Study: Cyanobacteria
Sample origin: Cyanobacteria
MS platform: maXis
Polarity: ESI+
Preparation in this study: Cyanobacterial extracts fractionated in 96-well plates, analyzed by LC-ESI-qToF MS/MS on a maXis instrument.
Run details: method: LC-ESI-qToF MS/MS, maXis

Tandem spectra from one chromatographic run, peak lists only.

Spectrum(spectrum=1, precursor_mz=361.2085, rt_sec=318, MZ=np.array([105.072,107.086,121.024,136.043,149.058,164.032,169.090,171.114,191.137,213.135,226.949,230.118,231.144,233.107,238.100,243.198,244.948,286.308,295.243,299.200,308.199,313.196,318.238,322.153,322.964,332.193,335.016,341.133,341.298,343.927,345.209,358.229,358.324,358.938,359.180,359.219]), int=np.array([12,12,8,10,8,10,8,9,8,8,9,19,9,9,9,9,8,8,11,11,8,8,11,8,10,10,8,9,8,8,9,9,10,10,13,100]))

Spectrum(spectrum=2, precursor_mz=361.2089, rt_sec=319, MZ=np.array([147.120,170.111,176.155,178.070,182.044,184.115,190.069,190.099,199.110,203.108,203.185,211.064,226.956,247.124,247.167,247.205,264.052,265.224,266.898,272.163,279.126,280.191,282.694,286.301,287.211,300.163,301.170,302.176,305.067,320.189,335.290,337.216,342.240,346.251,358.229,359.218]), int=np.array([16,15,16,15,28,16,17,15,14,15,17,15,16,14,15,13,13,16,16,13,20,14,15,15,16,15,13,15,13,15,17,13,15,22,14,100]))

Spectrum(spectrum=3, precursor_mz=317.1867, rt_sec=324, MZ=np.array([109.102,117.071,125.100,131.086,133.097,137.092,147.082,148.125,149.095,152.112,161.094,165.092,165.142,177.094,177.128,179.104,183.112,189.125,201.166,221.155,225.169,235.162,237.140,237.163,245.180,253.198,253.301,271.173,273.190,281.190,298.112,299.198,300.206,315.115,315.191,315.226]), int=np.array([12,11,12,19,16,17,23,13,29,12,14,18,12,21,17,16,22,59,22,20,12,13,13,18,12,11,12,11,14,16,13,29,25,16,90,100]))

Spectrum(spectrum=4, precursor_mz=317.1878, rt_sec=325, MZ=np.array([121.105,123.115,129.069,133.065,133.102,134.107,135.082,142.090,142.955,143.084,145.100,158.111,159.083,161.135,173.145,177.094,179.107,185.093,189.096,189.126,197.131,199.150,201.133,203.107,207.103,215.103,242.101,259.177,270.865,274.050,281.190,289.216,299.198,315.105,315.160,315.223]), int=np.array([16,15,19,24,28,14,16,14,14,24,25,14,14,29,17,26,31,15,15,34,15,15,15,17,15,13,15,17,15,16,19,17,61,19,18,100]))

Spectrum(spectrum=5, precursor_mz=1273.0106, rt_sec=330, MZ=np.array([175.114,177.017,197.097,237.125,297.182,341.056,349.213,377.109,379.185,399.114,425.096,437.126,485.130,507.099,511.180,567.118,568.120,588.018,589.049,641.214,645.074,647.049,647.502,648.054,649.044,649.295,650.050,651.044,656.412,666.061,667.043,677.327,711.427,713.350,898.931,964.582]), int=np.array([8,9,7,6,6,6,7,9,19,6,13,6,6,9,8,14,9,6,9,9,6,100,6,43,96,7,33,10,6,6,9,7,6,6,6,6]))

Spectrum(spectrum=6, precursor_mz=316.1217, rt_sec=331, MZ=np.array([102.091,105.070,117.071,122.110,127.073,129.059,137.058,159.086,166.965,167.114,171.012,173.129,175.111,175.148,187.105,189.115,193.120,207.137,209.045,215.153,221.157,235.179,235.204,242.048,243.127,244.208,255.180,259.210,260.186,260.231,261.182,275.151,280.194,299.203,314.112,314.172]), int=np.array([53,90,92,61,46,53,58,58,44,49,72,49,46,50,50,52,48,48,46,44,47,90,44,58,53,53,100,46,44,49,54,50,44,48,51,62]))

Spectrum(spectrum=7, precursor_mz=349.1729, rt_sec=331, MZ=np.array([169.015,173.131,180.988,181.023,185.134,187.022,187.148,197.049,203.939,212.033,213.160,216.922,229.078,255.055,270.053,273.046,282.911,286.227,290.212,303.231,306.253,311.203,312.137,317.215,318.113,331.153,346.230,347.223,347.250]), int=np.array([43,44,37,37,40,39,44,39,59,55,42,57,39,44,38,45,42,52,37,46,56,40,43,44,59,57,50,73,100]))

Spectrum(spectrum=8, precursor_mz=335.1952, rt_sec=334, MZ=np.array([109.102,119.084,120.093,135.077,148.129,149.103,155.086,157.101,165.051,166.056,168.082,169.084,170.090,183.869,193.110,205.122,206.129,207.129,214.127,224.068,233.204,234.153,235.133,238.119,247.124,249.147,255.172,268.131,273.082,273.207,277.210,297.192,299.209,318.217,329.193,333.201]), int=np.array([5,4,4,43,4,5,4,7,74,7,4,13,5,5,5,9,100,12,4,4,4,6,9,6,9,4,4,5,4,4,7,4,7,7,7,21]))

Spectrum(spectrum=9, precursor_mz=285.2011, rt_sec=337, MZ=np.array([95.083,119.083,123.118,131.088,133.102,145.099,147.120,159.114,160.124,161.129,163.111,171.114,173.103,173.131,175.147,177.122,180.104,180.144,184.123,185.130,187.154,187.979,189.162,190.132,215.175,227.143,227.181,229.165,243.176,243.214,256.092,257.226,265.230,267.212,268.239,283.166]), int=np.array([54,52,40,33,39,100,56,63,39,74,40,43,32,31,36,31,30,33,30,36,36,33,79,30,35,33,43,37,49,50,30,55,34,75,33,43]))

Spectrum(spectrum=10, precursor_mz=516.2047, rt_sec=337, MZ=np.array([95.087,109.067,125.092,126.086,152.105,153.115,160.086,187.115,188.104,188.151,220.131,231.082,236.910,246.139,263.156,294.175,300.218,317.156,318.099,319.216,320.185,333.129,336.252,337.255,372.905,383.308,390.256,401.168,405.276,407.288,441.228,453.248,471.178,485.200,513.258,513.292]), int=np.array([26,28,26,22,26,26,29,29,29,25,24,22,25,26,27,23,35,24,25,27,25,29,100,22,29,30,34,24,25,23,23,30,27,28,32,34]))

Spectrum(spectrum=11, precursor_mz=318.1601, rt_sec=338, MZ=np.array([105.070,107.098,119.084,128.080,135.117,142.071,157.100,158.116,159.118,160.119,171.117,181.107,183.077,183.115,185.135,187.148,197.128,199.154,202.171,203.145,208.102,209.143,213.162,217.163,218.167,229.160,229.193,240.118,243.137,247.172,255.230,262.190,276.262,299.199,301.215,316.146]), int=np.array([46,30,31,37,28,27,45,39,39,31,28,31,49,32,32,74,27,33,30,31,31,29,30,35,32,32,33,28,93,31,34,29,33,93,100,90]))

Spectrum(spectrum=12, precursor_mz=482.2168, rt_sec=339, MZ=np.array([105.074,106.026,122.035,123.084,147.102,212.117,220.060,232.095,274.104,275.112,277.112,283.196,285.223,288.120,292.122,304.136,307.102,309.167,342.166,350.132,355.173,358.160,368.187,370.162,381.198,384.183,398.191,399.197,410.192,411.199,427.239,464.240,465.245,466.250,479.271,480.268]), int=np.array([8,12,17,8,8,8,21,10,11,57,9,9,11,16,16,8,18,8,20,8,9,33,18,14,8,12,27,10,100,19,8,38,20,9,10,42]))
